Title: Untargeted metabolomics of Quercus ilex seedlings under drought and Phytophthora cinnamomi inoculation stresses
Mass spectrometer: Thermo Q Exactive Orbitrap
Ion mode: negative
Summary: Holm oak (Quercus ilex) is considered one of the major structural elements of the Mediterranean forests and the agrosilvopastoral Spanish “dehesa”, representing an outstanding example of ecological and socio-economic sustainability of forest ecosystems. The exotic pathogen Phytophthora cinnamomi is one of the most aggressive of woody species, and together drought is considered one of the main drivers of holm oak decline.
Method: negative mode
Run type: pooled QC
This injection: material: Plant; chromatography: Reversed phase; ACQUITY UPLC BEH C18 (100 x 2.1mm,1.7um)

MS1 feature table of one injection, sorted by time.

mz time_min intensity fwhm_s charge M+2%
328.0247 6.41 2.3e6 4 1 -
512.2030 6.41 2.0e6 5 1 -
599.2339 6.41 1.9e6 4 - -
451.1396 6.41 1.5e6 3 - -
481.2291 6.41 1.2e6 6 1 -
451.2188 6.41 1.0e6 5 - -
549.2549 6.41 9.7e5 5 1 -
197.9630 6.41 8.0e5 16 - -
567.2652 6.41 7.9e5 4 - -
583.2390 6.41 7.3e5 4 - -
283.0276 6.41 5.6e5 3 - -
527.2338 6.42 4.0e6 4 1 -
387.1445 6.42 2.9e6 4 1 -
251.0898 6.42 2.1e6 4 - -
541.2281 6.42 1.9e6 9 - -
395.1917 6.42 1.6e6 7 1 -
639.2055 6.42 1.5e6 4 - -
383.1319 6.42 1.3e6 4 - -
501.1380 6.42 1.3e6 5 1 -
559.2182 6.42 1.1e6 3 - -
463.1797 6.42 9.3e5 7 1 -
595.2221 6.42 9.3e5 3 - -
319.0770 6.42 8.6e5 4 - -
579.2046 6.42 8.3e5 3 - -
585.3486 6.42 7.0e5 6 - -
921.6757 6.42 6.6e5 3 1 -
433.1501 6.42 6.3e5 3 - -
469.1930 6.42 6.2e5 3 - -
451.1605 6.42 5.8e5 3 - -
413.1214 6.42 5.7e5 4 - -
673.1802 6.42 5.7e5 4 - -
419.2285 6.44 4.6e6 3 1 -
675.2862 6.44 1.7e6 6 1 -
487.2160 6.44 1.6e6 3 - -
485.1273 6.44 9.4e5 3 - -
547.1810 6.44 7.5e5 3 - -
525.1971 6.44 6.6e5 5 - -
461.1073 6.44 5.8e5 4 - -
355.0380 6.44 5.2e5 3 - -
403.1143 6.44 5.0e5 3 - -
287.0505 6.45 1.6e6 3 - -
401.0485 6.45 1.5e6 3 - -
653.2065 6.45 1.5e6 3 - -
485.3342 6.45 1.3e6 4 - -
317.0403 6.45 1.0e6 3 - -
553.3213 6.45 7.7e5 2 - -
339.0221 6.45 5.0e5 3 - -
435.0921 6.45 4.8e5 3 - -
525.2179 6.46 3.3e6 7 1 -
315.0143 6.46 2.9e6 4 1 -
495.1869 6.46 2.0e6 4 1 -
433.2082 6.46 1.6e6 4 - -
775.2810 6.46 1.1e6 5 1 -
209.0792 6.46 9.5e5 3 - -
593.2054 6.46 8.7e5 7 - -
501.1954 6.46 7.5e5 4 - -
447.0929 6.48 3.7e6 3 1 -
551.2703 6.48 2.3e6 4 - -
145.0868 6.48 2.2e6 4 - -
445.1504 6.48 1.9e6 3 - -
367.1524 6.48 8.2e5 4 - -
429.1531 6.48 8.2e5 7 - -
548.2420 6.48 5.7e5 5 - -
468.2322 6.49 4.9e6 4 1 -
539.2336 6.49 4.4e6 4 1 -
493.2288 6.49 2.8e6 7 - -
577.2105 6.49 2.6e6 4 1 -
354.2393 6.49 2.0e6 4 - -
517.1914 6.49 1.4e6 6 1 -
369.2177 6.49 1.2e6 3 - -
745.2710 6.49 1.2e6 7 1 23
791.2767 6.49 1.1e6 9 1 -
637.2338 6.49 1.1e6 3 - -
607.2215 6.49 9.3e5 4 - -
443.1554 6.49 8.9e5 6 - -
505.1714 6.49 8.1e5 3 - -
813.2969 6.49 7.8e5 4 1 -
561.1946 6.49 7.7e5 4 - -
542.2313 6.49 6.5e5 4 - -
505.2276 6.49 5.3e5 7 - -
677.4934 6.50 2.7e6 3 1 -
521.2233 6.50 8.8e5 5 - -
497.2236 6.52 4.5e6 4 1 -
795.4324 6.52 3.7e6 4 1 16
740.4920 6.52 3.3e6 5 1 12
181.0504 6.52 2.9e6 4 - -
481.1712 6.52 1.8e6 4 1 -
789.4799 6.52 1.5e6 4 1 -
565.2106 6.52 1.5e6 4 - -
859.4758 6.52 1.1e6 3 1 -
475.1608 6.52 7.1e5 4 - -
853.4590 6.52 6.9e5 3 - -
843.4621 6.52 6.7e5 3 1 -
87.9463 6.52 6.3e5 3 - -
87.9446 6.52 5.5e5 3 - -
180.8782 6.52 5.3e5 3 - -
471.1293 6.52 4.9e5 3 - -
417.1763 6.53 1.6e6 4 - -
248.9730 6.53 5.0e5 29 - -
385.1265 6.55 2.7e6 3 - -
